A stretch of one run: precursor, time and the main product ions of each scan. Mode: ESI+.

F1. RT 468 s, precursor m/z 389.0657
above 50% of base peak: 195.0361 | 15-50%: 116.9680 371.0545 | 4-15%: 389.0660 | below 4%: 134.9781

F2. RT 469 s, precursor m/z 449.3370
above 50% of base peak: 419.3112 | 15-50%: 59.0624 449.3346 419.8101 | 4-15%: 195.0378 410.3102 162.9432 364.9064 262.2515 419.8282 272.9846 197.0373 116.9650 | below 4%: 253.0880 288.2007

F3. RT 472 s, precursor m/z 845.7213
above 50% of base peak: 787.6651 | 15-50%: 184.0733 | 4-15%: 845.7181

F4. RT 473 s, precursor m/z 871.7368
above 50% of base peak: 813.6808 | 15-50%: 184.0732 | 4-15%: 871.7352

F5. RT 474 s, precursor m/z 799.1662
above 50% of base peak: 184.0729 | 15-50%: 787.6702 788.6698 411.0498 | 4-15%: 750.5693 751.5807 217.0175 626.5754 627.5888 | below 4%: 185.0760 760.5973 605.0806 781.6483

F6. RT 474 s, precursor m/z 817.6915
above 50% of base peak: 817.6906 | 15-50%: 759.5704 184.0719 | 4-15%: 185.0758 186.0778 | below 4%: 758.5636 799.6735 626.5792 750.5754 759.6387 813.6772 809.6349

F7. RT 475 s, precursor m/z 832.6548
above 50% of base peak: 832.6639 774.6349 | 4-15%: 184.0730 | below 4%: 773.5165

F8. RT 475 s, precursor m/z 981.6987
above 50% of base peak: 787.6675 | 15-50%: 981.6932 | 4-15%: 184.0734

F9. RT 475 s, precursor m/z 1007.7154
above 50% of base peak: 813.6825 | 15-50%: 1007.7085 | 4-15%: 184.0732

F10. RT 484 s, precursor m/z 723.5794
above 50% of base peak: 723.5784 | 4-15%: 426.3180 | below 4%: 579.5405 617.5137 608.5532 417.3095 264.2707 313.2797 339.2773 663.4454 664.4709 650.5454 339.2945 195.0385 426.8156 694.0448 663.3600 612.6245 608.5859 129.1004 186.0954 579.5104

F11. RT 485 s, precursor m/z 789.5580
above 50% of base peak: 184.0734 | 15-50%: 195.0357 | 4-15%: 185.0766 789.5653 | below 4%: 186.0770

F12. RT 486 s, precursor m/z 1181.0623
above 50% of base peak: 612.5532 577.5176 551.5024 | 15-50%: 313.2730 586.5383 339.2886 1181.0591 595.5289 | 4-15%: 569.5245 | below 4%: 312.2716

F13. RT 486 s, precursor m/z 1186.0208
above 50% of base peak: 617.5087 | 15-50%: 591.4921 1186.0092

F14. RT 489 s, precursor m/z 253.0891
above 50% of base peak: 195.0368 116.9683 | 15-50%: 59.0630 | 4-15%: 253.0898 134.9790

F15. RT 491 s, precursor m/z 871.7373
above 50% of base peak: 813.6827 | 15-50%: 184.0732 | 4-15%: 871.7382

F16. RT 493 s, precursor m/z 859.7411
above 50% of base peak: 801.6826 | 15-50%: 859.7332 184.0726

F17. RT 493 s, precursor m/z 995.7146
above 50% of base peak: 801.6806 | 15-50%: 995.7105 | 4-15%: 184.0728

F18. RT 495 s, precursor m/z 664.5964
above 50% of base peak: 629.5473 664.5866 | 15-50%: 646.6108 647.5521 339.2885 367.3194 365.3022 | 4-15%: 337.2756 628.6005 264.2680 616.6036 608.3839 | below 4%: 496.2744

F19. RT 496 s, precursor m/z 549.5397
above 50% of base peak: 476.4190 420.3565 | 15-50%: 149.0601 419.3527 167.0705 532.4799 475.4160 107.0498 150.0634 | 4-15%: 168.0741 163.1121 108.0531 | below 4%: 205.1232 164.1153

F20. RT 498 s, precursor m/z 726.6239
above 50% of base peak: 453.3553 195.0348 | 15-50%: 551.5035 | 4-15%: 644.5020 726.6224 467.3683 425.3246 481.3921 439.3485 543.4875 644.5331 196.0369 425.3799 411.3536 611.5150 611.5341 685.4409

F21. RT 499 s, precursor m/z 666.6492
above 50% of base peak: 666.6410 | 4-15%: 648.6293 369.3482 311.2945 631.5609 59.0620 | below 4%: 337.2749 630.6146 590.5851 282.2771 649.5605 264.2691 300.2891 664.5092 367.3214 318.3028

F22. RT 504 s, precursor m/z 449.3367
above 50% of base peak: 59.0625 449.3383 | 15-50%: 410.3341 419.3371 419.8295 195.0326 | 4-15%: 391.3256 420.3101 419.3119 196.0396 255.0969 116.9686 428.3409 254.0936 253.0929 428.3539 414.0600 255.1169 | below 4%: 389.0744 272.9727 206.0417

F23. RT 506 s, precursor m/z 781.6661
above 50% of base peak: 781.6614 619.5269 | 4-15%: 722.4824 598.4881 59.0622 721.4780 722.5339 184.0724 620.5217 306.2793 | below 4%: 764.5243 719.4977 746.6274 597.4908 764.5686 146.9818

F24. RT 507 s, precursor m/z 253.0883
above 50% of base peak: 195.0361 116.9681 | 15-50%: 59.0628 | 4-15%: 253.0888 134.9786

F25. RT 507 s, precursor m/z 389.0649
above 50% of base peak: 195.0361 | 15-50%: 116.9681 371.0546 | 4-15%: 389.0646 | below 4%: 134.9778

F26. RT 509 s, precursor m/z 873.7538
above 50% of base peak: 815.6974 | 15-50%: 873.7529 184.0723

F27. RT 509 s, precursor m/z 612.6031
above 50% of base peak: 577.5142 313.2736 612.6041 | 15-50%: 339.2908 264.2658 | 4-15%: 579.5326 594.5997 487.0797 | below 4%: 595.5300 265.2516

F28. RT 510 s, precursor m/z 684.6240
above 50% of base peak: 88.0766 666.6328 | 15-50%: 648.6305 | 4-15%: 341.0108 282.2824 429.0845 264.2641 624.5453 70.0688

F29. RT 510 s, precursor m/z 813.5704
above 50% of base peak: 184.0735 619.5274 217.0180 | 15-50%: 795.6824 | 4-15%: 633.6371 | below 4%: 264.2690 615.6247

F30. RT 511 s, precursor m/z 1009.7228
above 50% of base peak: 815.6976 | 15-50%: 1009.7259 | 4-15%: 184.0731

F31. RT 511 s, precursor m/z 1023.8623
above 50% of base peak: 725.5947 1023.8578 | 15-50%: 829.6840 | 4-15%: 726.0977 | below 4%: 427.3268 725.1014 184.0709

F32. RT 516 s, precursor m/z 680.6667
above 50% of base peak: 680.6662 | 15-50%: 663.4540 | 4-15%: 59.0627 607.3897 551.3264 495.2644 | below 4%: 604.6039 439.2000 407.3171 621.0397 662.6525 383.3121 622.6130 264.2690 575.5010

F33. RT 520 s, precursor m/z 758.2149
above 50% of base peak: 758.2196 | 15-50%: 184.0735 | 4-15%: 281.0517 503.1061 429.0869 341.0162 415.0375 355.0686 | below 4%: 221.0851 299.0607 295.1078 698.4884 147.0652 326.9682 207.0333 225.0432 266.9970 741.2006

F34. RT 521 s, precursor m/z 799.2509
above 50% of base peak: 411.0462 217.0174 | 15-50%: 605.0726 799.2460 | below 4%: 393.0391 587.0602

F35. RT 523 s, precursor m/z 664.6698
above 50% of base peak: 664.6651 | 15-50%: 646.6396 | 4-15%: 59.0622 629.5403 278.2849 496.2744 280.2888 647.5277 279.2867 629.5704 628.6240 264.2679 | below 4%: 377.2577 551.3369 647.5494 644.6273 646.5674 369.3587 297.2844 647.4451 616.6315 266.2848

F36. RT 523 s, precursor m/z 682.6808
above 50% of base peak: 682.6788 | 15-50%: 59.0628 | 4-15%: 665.4479 | below 4%: 264.2835 619.6163 609.4069 624.6128 619.5934 637.6224 647.5776 265.2803 369.3513 552.3145 59.0859 637.6711 60.0674

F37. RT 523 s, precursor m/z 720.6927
above 50% of base peak: 720.6910 | 4-15%: 579.5330 59.0628 184.0731 | below 4%: 644.6312 635.5623 369.3547 644.6542 662.6503 621.6411 278.2895 635.5098 635.5278 703.6323

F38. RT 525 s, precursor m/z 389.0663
above 50% of base peak: 195.0359 | 15-50%: 116.9680 371.0541 | 4-15%: 389.0658 134.9776

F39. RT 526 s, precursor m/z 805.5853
above 50% of base peak: 195.0356 | 15-50%: 430.2462 429.2489 359.3161 360.3174 342.3083 341.3058 746.4761 184.0731 | 4-15%: 622.4794 788.5709 428.2477 745.4827 745.5527 633.5771 485.3792 344.3047 185.0760 483.3812 343.3164 268.2628 484.3918

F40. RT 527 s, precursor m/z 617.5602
above 50% of base peak: 617.5659 582.5430 | 15-50%: 370.3545 59.0619 | 4-15%: 314.2750 369.3524 343.3145 582.4232 | below 4%: 580.5252 580.5479 341.3064

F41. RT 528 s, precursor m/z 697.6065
above 50% of base peak: 697.6025 370.3545 369.3501 | 15-50%: 680.5620 582.5474 59.0624 | 4-15%: 293.2086 311.2211 294.2139 312.2271 679.5895 580.5387 | below 4%: 161.1328 243.2090

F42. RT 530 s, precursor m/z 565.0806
above 50% of base peak: 371.0538 | 15-50%: 195.0344 | 4-15%: 329.0080 565.0815 | below 4%: 310.9957

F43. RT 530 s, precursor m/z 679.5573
above 50% of base peak: 647.5539 369.3542 | 15-50%: 647.5267 293.2101 341.3050 647.5778 59.0631 | 4-15%: 243.2146 229.1941 341.3160

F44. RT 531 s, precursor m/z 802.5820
above 50% of base peak: 427.2508 359.3155 184.0726 | 15-50%: 341.3042 802.5809 785.5672 483.3862 | 4-15%: 267.2621 185.0744 767.4911 784.6667

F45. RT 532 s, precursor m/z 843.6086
above 50% of base peak: 649.5646 217.0176 | 15-50%: 184.0723 648.5495 218.0210 | 4-15%: 723.5488 783.5778 648.5748 785.6646 785.5881 219.0219 647.5638 825.7026 724.5486 59.0633 785.6179 | below 4%: 723.5164 647.5324 784.5923

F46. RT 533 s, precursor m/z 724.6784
above 50% of base peak: 724.6788 | 15-50%: 100.1127 664.5253 | 4-15%: 323.2254 324.2307 | below 4%: 342.2401 341.2341 83.0870 707.5132 663.5295 379.2529

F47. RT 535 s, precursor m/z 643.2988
above 50% of base peak: 608.5659 | 15-50%: 341.3044 607.5630 342.3080 | 4-15%: 626.5768 610.1838 | below 4%: 606.6155 267.2681

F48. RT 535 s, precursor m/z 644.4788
above 50% of base peak: 609.5688 | 15-50%: 342.3082 608.5677 343.3113 | 4-15%: 341.3046 607.5659 | below 4%: 627.5811

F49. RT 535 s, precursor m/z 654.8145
above 50% of base peak: 264.2685 636.6400 | 15-50%: 636.6559 266.2717 650.5884 267.2772 618.6155 265.2676 282.2760 619.5540 341.3009 | 4-15%: 284.2823 634.6428 252.2697 285.2933 620.3529 369.3602

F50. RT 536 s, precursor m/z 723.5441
above 50% of base peak: 723.5402 | 15-50%: 663.5198 323.2252 | 4-15%: 341.2348 | below 4%: 706.4974 379.2499 681.5314 397.2626 607.4948

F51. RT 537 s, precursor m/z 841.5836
above 50% of base peak: 647.5551 841.5805 217.0174 | below 4%: 184.0731

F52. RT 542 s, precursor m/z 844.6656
above 50% of base peak: 195.0359 | 15-50%: 184.0732 786.5998 | 4-15%: 650.5672 116.9677 217.0183 632.6345 | below 4%: 649.5649

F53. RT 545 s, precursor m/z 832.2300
above 50% of base peak: 832.2386 | 15-50%: 355.0695 | 4-15%: 281.0507 | below 4%: 429.0891 221.0849 503.1081 415.0338 184.0730 341.0169 577.1237 772.6046 649.5099 815.2231 266.9991 489.0626 773.5179 596.5931 147.0650 773.4935

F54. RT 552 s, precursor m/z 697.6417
above 50% of base peak: 697.6393 | 15-50%: 59.0626 | 4-15%: 582.5428 652.6570 580.5344 679.6807 | below 4%: 370.3555 369.3493 634.6443 339.2870 662.6019 340.2929 680.5865 341.3006 637.4101 581.5474 342.3062 680.6102 592.5411 559.4222 680.4166 662.6245

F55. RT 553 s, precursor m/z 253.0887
above 50% of base peak: 195.0360 116.9681 | 15-50%: 59.0627 | 4-15%: 253.0891 134.9780

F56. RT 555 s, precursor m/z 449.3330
above 50% of base peak: 59.0619 | 15-50%: 195.0334 255.0991 196.0353 | 4-15%: 253.0840 254.1071 116.9637 195.0224 197.0395 431.0212

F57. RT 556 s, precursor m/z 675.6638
above 50% of base peak: 640.6254 | 15-50%: 360.3513 | 4-15%: 675.6605 658.6379 642.2866 | below 4%: 638.5754

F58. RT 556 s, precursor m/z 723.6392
above 50% of base peak: 723.6409 | 15-50%: 59.0613 | 4-15%: 608.5770 705.6852 706.5018 663.5402 608.5472 | below 4%: 370.3507 665.6353 665.6681 706.5272 663.5192 369.3596 323.2320 664.6507 341.2208 663.4887 449.3643

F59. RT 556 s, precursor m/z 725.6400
above 50% of base peak: 725.6404 | 4-15%: 59.0622 542.4822 666.4735 665.6520 | below 4%: 628.4941 195.0383 665.6317 100.1114 608.5786 443.3501

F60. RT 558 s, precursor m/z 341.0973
above 50% of base peak: 341.0981 | 4-15%: 152.0630 285.2845 259.0665 | below 4%: 166.0811 215.0947 85.1035 233.0410 229.0423 165.0704 57.0711 247.0484 59.0639 228.0918 81.0726 182.0610 71.0869 153.0725 182.0863

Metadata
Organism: Homo sapiens
Material: fasted plasma
Method: positive mode QTOF
Clinical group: bipolar disorder (type I)
Study: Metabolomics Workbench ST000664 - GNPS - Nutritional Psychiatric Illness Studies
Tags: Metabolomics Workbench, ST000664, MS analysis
